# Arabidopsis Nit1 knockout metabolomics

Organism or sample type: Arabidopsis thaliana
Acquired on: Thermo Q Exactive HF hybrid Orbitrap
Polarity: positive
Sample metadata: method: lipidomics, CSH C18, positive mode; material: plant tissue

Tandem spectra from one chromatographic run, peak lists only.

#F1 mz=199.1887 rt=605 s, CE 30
mz: 74.0965,80.9479,82.9450,100.0757,199.1889
Abundance: 1,1,1,1,100

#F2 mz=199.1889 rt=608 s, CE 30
mz: 74.0964,80.9480,199.1889
Abundance: 1,1,100

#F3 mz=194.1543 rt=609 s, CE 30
mz: 98.0602,104.0707,129.0729,135.0441,194.1541
Abundance: 1,3,1,2,100

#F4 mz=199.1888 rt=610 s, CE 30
mz: 74.0965,80.9479,82.9448,100.0758,199.1889
Abundance: 1,1,1,1,100

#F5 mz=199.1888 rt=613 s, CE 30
mz: 74.0966,80.9480,199.1889
Abundance: 2,1,100

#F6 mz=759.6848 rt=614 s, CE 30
mz: 184.0732,189.9117,189.9333,304.2140,397.3671,759.6843
Abundance: 1,1,1,1,1,100

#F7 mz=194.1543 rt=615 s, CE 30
mz: 98.0603,104.0707,129.0730,135.0443,194.1542
Abundance: 1,3,1,2,100

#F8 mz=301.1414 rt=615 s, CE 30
mz: 301.1419
Abundance: 100

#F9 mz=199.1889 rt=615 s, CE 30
mz: 74.0965,80.9479,100.0758,199.1889
Abundance: 2,1,1,100

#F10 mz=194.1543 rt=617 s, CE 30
mz: 98.0600,104.0708,129.0731,135.0442,194.1541
Abundance: 1,2,1,2,100

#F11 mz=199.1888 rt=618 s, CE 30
mz: 74.0966,199.1889
Abundance: 2,100

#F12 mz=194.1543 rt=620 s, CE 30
mz: 98.0602,104.0708,129.0731,135.0444,194.1542
Abundance: 1,3,1,2,100

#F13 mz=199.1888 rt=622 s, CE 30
mz: 74.0964,80.9479,83.0857,100.0756,199.1889
Abundance: 1,1,1,1,100

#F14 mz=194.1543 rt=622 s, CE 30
mz: 98.0601,104.0707,129.0731,135.0443,194.1541
Abundance: 2,3,1,2,100

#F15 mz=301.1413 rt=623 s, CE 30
mz: 301.1421
Abundance: 100

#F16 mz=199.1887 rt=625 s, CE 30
mz: 74.0965,80.9479,83.0854,199.1888
Abundance: 1,1,1,100

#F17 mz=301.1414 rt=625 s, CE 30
mz: 301.1419
Abundance: 100

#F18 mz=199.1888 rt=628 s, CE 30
mz: 74.0966,80.9480,100.0757,199.1889
Abundance: 2,1,1,100

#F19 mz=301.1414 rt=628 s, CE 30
mz: 301.1421
Abundance: 100

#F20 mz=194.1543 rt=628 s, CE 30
mz: 98.0603,104.0707,129.0731,135.0442,194.1541
Abundance: 2,3,1,2,100

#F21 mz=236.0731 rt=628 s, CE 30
mz: 104.0707,133.1043,135.0839,141.0002,171.1197,219.0478,236.0729
Abundance: 100,14,9,7,17,35,7

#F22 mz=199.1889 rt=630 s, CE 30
mz: 74.0964,100.0757,199.1888
Abundance: 2,1,100

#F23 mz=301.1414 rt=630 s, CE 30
mz: 106.0648,301.1425
Abundance: 1,100

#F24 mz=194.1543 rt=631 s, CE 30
mz: 98.0601,104.0707,129.0726,135.0437,194.1541
Abundance: 1,3,1,2,100

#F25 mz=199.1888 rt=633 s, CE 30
mz: 74.0963,80.9478,83.0856,199.1889
Abundance: 1,1,1,100

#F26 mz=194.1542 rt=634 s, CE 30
mz: 98.0603,104.0707,129.0732,135.0440,194.1542
Abundance: 1,3,1,2,100

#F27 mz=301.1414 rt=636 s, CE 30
mz: 301.1419
Abundance: 100

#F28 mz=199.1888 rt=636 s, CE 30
mz: 74.0965,80.9479,82.9449,100.0757,199.1889
Abundance: 1,2,1,1,100

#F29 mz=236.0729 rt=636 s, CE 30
mz: 82.9451,104.0707,105.0738,133.1041,135.0838,141.0005,143.0893,171.1202,219.0480,236.0717
Abundance: 2,100,3,13,8,9,2,20,34,10

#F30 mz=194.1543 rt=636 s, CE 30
mz: 98.0601,104.0706,129.0730,135.0441,194.1541
Abundance: 2,3,1,2,100

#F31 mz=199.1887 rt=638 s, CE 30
mz: 74.0965,80.9480,82.9449,83.0857,100.0758,199.1888
Abundance: 1,2,1,1,1,100

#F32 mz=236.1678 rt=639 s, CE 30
mz: 104.0707,105.0728,133.1046,135.0836,141.0005,143.0893,171.1197,219.0473,219.1173,236.1680
Abundance: 100,2,13,11,9,4,22,41,2,49

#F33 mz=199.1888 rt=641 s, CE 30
mz: 74.0967,80.9479,83.0856,199.1889
Abundance: 1,1,1,100

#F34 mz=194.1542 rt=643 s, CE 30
mz: 98.0601,104.0708,129.0729,135.0440,194.1542
Abundance: 1,3,1,2,100

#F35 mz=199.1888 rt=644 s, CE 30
mz: 74.0964,199.1889
Abundance: 1,100

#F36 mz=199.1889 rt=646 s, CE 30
mz: 74.0966,80.9480,83.0857,100.0756,199.1889
Abundance: 1,1,1,1,100

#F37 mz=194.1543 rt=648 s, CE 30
mz: 98.0599,104.0708,129.0729,135.0443,194.1541
Abundance: 1,3,1,2,100

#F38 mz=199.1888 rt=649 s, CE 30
mz: 74.0965,80.9480,100.0758,199.1889
Abundance: 2,1,1,100

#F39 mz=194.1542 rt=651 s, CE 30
mz: 98.0602,104.0707,129.0729,135.0443,194.1541
Abundance: 1,2,1,2,100

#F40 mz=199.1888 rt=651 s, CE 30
mz: 74.0965,80.9479,82.9452,100.0755,199.1889
Abundance: 2,1,1,1,100

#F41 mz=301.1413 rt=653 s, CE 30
mz: 106.0653,301.1420
Abundance: 1,100

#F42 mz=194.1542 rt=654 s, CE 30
mz: 98.0601,104.0706,129.0729,135.0441,194.1541
Abundance: 1,3,1,2,100

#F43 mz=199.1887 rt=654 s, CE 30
mz: 74.0965,80.9478,100.0759,199.1888
Abundance: 2,1,1,100

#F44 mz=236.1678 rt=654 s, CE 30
mz: 104.0707,105.0732,133.1042,135.0833,141.0005,143.0886,171.1201,219.0476,236.1680
Abundance: 100,3,13,7,9,3,21,34,47

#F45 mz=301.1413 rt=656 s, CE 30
mz: 106.0655,301.1419
Abundance: 1,100

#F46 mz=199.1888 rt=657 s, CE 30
mz: 74.0965,80.9479,82.9450,100.0755,199.1888
Abundance: 2,1,1,1,100

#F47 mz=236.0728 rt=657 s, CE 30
mz: 104.0707,133.1046,135.0835,141.0003,143.0882,171.1200,219.0477,236.0717
Abundance: 100,12,9,10,3,18,44,7

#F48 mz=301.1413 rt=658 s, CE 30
mz: 214.2058,301.1419
Abundance: 2,100

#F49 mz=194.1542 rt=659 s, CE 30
mz: 98.0600,104.0709,129.0728,135.0443,194.1541
Abundance: 2,3,1,1,100

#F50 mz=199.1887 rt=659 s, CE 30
mz: 74.0966,80.9481,100.0756,199.1889
Abundance: 2,1,1,100

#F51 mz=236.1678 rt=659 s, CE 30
mz: 104.0707,105.0735,133.1044,135.0837,141.0003,171.1200,219.0473,219.1100,236.1679
Abundance: 100,3,12,9,9,18,31,2,45

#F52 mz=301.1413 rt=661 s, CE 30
mz: 301.1418
Abundance: 100

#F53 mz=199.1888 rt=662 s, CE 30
mz: 74.0968,80.9480,82.9451,83.0854,199.1889
Abundance: 1,2,1,1,100

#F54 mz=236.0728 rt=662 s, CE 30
mz: 95.0490,104.0707,105.0733,133.1040,135.0838,141.0004,143.0894,171.1195,216.9801,219.0478,236.0708
Abundance: 3,100,3,11,8,10,3,18,6,32,6

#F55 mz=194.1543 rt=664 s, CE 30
mz: 98.0601,104.0707,135.0440,194.1541
Abundance: 1,2,2,100

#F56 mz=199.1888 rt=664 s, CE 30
mz: 74.0964,80.9481,82.9451,100.0757,199.1888
Abundance: 1,2,1,1,100

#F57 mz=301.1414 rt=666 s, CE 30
mz: 220.1918,301.1419
Abundance: 1,100

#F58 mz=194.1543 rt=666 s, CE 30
mz: 98.0601,104.0707,129.0728,135.0444,194.1541
Abundance: 1,3,1,2,100

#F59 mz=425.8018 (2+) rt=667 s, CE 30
mz: 81.0699,86.0966,95.0855,124.9999,179.1432,184.0736,185.0771,331.2623,387.2900,425.8012,667.5317,668.5301
Abundance: 4,9,4,4,3,100,3,8,9,8,9,3

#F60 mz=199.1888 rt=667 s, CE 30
mz: 74.0966,80.9479,82.9449,100.0759,199.1889
Abundance: 1,2,1,1,100

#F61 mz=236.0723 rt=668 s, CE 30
mz: 95.0491,104.0708,133.1044,135.0836,141.0006,143.0896,171.1205,219.0478,236.0722
Abundance: 2,100,10,7,8,2,20,32,7

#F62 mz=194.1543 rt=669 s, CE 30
mz: 98.0601,104.0706,129.0728,135.0443,194.1541
Abundance: 2,3,1,2,100

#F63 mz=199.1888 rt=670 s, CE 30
mz: 74.0966,80.9478,199.1888
Abundance: 1,1,100

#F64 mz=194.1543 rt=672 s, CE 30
mz: 98.0599,104.0708,129.0729,135.0440,194.1541
Abundance: 2,3,1,2,100

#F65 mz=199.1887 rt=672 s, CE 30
mz: 74.0965,80.9479,100.0756,199.1888
Abundance: 2,1,1,100

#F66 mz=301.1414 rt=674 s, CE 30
mz: 301.1420
Abundance: 100

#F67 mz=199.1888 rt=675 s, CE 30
mz: 74.0966,80.9479,100.0756,199.1889
Abundance: 2,2,1,100

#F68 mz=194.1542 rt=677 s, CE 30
mz: 98.0601,104.0706,129.0730,135.0439,194.1541
Abundance: 1,2,1,2,100

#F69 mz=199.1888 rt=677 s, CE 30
mz: 74.0965,80.9477,82.9449,199.1889
Abundance: 1,1,1,100

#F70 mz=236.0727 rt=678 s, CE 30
mz: 104.0707,105.0731,121.0680,133.1045,135.0835,141.0005,171.1200,219.0476,219.1001,236.0714
Abundance: 100,2,2,14,11,11,20,40,2,9

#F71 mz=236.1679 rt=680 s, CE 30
mz: 104.0708,105.0734,133.1041,135.0835,141.0012,171.1198,219.0239,219.0478,236.1680
Abundance: 100,2,13,9,11,20,2,44,49

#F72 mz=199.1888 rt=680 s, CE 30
mz: 74.0965,80.9478,82.9449,83.0856,100.0755,199.1888
Abundance: 1,2,1,1,1,100

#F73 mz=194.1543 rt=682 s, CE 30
mz: 98.0600,104.0708,129.0731,135.0441,194.1541
Abundance: 2,3,1,2,100

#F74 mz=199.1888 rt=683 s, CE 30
mz: 74.0965,80.9480,82.9450,199.1889
Abundance: 1,2,1,100

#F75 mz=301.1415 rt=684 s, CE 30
mz: 217.7945,301.1419
Abundance: 1,100

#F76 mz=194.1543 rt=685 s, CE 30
mz: 98.0602,104.0708,129.0730,135.0442,194.1542
Abundance: 2,2,1,1,100

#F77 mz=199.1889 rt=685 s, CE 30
mz: 74.0965,80.9480,82.9449,100.0756,199.1889
Abundance: 1,2,1,1,100

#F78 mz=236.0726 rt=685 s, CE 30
mz: 95.0491,104.0708,107.9665,133.1046,135.0837,141.0006,143.0883,171.1201,219.0474,236.0717
Abundance: 3,100,2,11,6,12,2,23,35,8

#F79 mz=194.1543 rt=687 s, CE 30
mz: 98.0602,104.0707,129.0726,135.0444,194.1542
Abundance: 1,3,1,2,100

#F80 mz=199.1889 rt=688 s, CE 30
mz: 74.0965,80.9482,82.9451,199.1890
Abundance: 2,2,1,100

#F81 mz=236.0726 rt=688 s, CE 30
mz: 104.0708,105.0730,133.1044,135.0839,141.0007,143.0887,171.1203,219.0480,236.0717
Abundance: 100,4,12,8,13,3,21,47,13

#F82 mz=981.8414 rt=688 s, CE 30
mz: 81.0700,95.0856,109.0884,301.2141,703.6163,981.8406
Abundance: 5,2,4,68,25,100

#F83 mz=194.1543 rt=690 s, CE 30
mz: 98.0601,104.0706,129.0731,135.0439,194.1541
Abundance: 1,3,1,2,100

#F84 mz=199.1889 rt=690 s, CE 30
mz: 74.0966,80.9479,82.9449,83.0857,100.0755,199.1889
Abundance: 1,2,1,1,1,100

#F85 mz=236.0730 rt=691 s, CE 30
mz: 82.9450,104.0708,105.0731,133.1045,135.0840,141.0004,143.0886,171.1203,216.9816,219.0479,236.0714
Abundance: 2,100,2,12,8,10,2,19,4,46,9

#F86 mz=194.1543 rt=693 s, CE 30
mz: 98.0600,104.0708,129.0729,135.0441,194.1541
Abundance: 1,2,1,2,100

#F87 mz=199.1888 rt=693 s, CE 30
mz: 74.0966,80.9479,82.9449,100.0757,199.1888
Abundance: 1,2,1,1,100

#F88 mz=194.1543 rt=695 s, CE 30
mz: 98.0600,104.0708,129.0730,135.0442,194.1542
Abundance: 1,2,1,2,100

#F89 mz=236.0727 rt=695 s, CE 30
mz: 104.0707,105.0729,133.1044,135.0834,141.0004,143.0892,171.1204,216.9720,219.0475,236.0719
Abundance: 100,4,13,8,11,2,20,4,44,10

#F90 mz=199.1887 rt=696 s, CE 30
mz: 74.0965,80.9480,82.9448,100.0758,199.1889
Abundance: 1,2,1,1,100

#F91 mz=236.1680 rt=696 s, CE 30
mz: 95.0491,104.0708,133.1044,135.0836,141.0005,171.1197,219.0477,219.1225,236.1678
Abundance: 2,100,10,11,10,21,44,3,48
